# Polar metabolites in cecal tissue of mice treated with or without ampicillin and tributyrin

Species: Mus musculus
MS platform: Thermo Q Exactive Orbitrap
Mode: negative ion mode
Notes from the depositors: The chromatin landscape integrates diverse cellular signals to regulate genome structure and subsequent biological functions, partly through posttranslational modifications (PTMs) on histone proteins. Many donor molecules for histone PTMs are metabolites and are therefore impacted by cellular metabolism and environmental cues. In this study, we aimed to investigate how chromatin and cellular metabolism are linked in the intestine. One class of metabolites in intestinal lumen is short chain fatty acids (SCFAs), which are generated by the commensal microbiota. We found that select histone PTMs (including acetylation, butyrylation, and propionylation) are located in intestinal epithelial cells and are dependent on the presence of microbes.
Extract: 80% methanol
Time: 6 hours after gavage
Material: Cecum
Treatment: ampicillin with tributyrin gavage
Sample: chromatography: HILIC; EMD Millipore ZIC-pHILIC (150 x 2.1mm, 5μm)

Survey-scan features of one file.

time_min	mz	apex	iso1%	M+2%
9.48	215.073	5.9e4	-	-
9.49	552.269	1.9e5	59	-
9.51	91.030	1.7e5	-	-
9.51	121.052	1.6e5	-	-
9.51	118.041	1.4e5	-	-
9.51	148.052	1.4e5	-	-
9.51	130.041	1.3e5	-	-
9.51	66.010	1.1e5	-	-
9.51	131.036	1.0e5	-	-
9.51	122.036	9.3e4	-	-
9.51	105.046	8.9e4	-	-
9.51	173.083	6.5e4	-	-
9.51	134.072	5.5e4	-	-
9.52	575.272	2.9e5	23	2
9.52	514.282	2.1e5	32	5
9.52	616.224	1.8e5	31	8
9.52	632.199	8.6e4	29	19
9.54	72.991	2.1e5	-	-
9.54	133.052	1.1e5	-	-
9.55	487.650	1.1e5	48	-
9.58	61.008	8.2e4	-	-
9.58	595.131	3.5e5	30	8
9.61	478.162	1.2e5	21	-
9.61	467.087	7.7e4	-	-
9.61	480.220	5.8e4	-	-
9.64	102.020	9.9e4	-	-
9.64	268.070	9.5e4	-	-
9.64	320.092	7.3e4	-	-
9.64	557.137	1.5e5	25	5
9.64	803.236	8.1e4	39	12
9.64	573.111	6.7e4	25	-
9.64	543.140	6.7e4	26	-
9.67	330.069	1.8e5	-	-
9.67	107.045	1.4e5	-	-
9.67	66.010	1.2e5	-	-
9.67	131.036	1.1e5	-	-
9.67	159.068	1.0e5	-	-
9.67	108.020	9.4e4	-	-
9.67	90.010	6.8e4	-	-
9.67	335.061	6.7e4	-	-
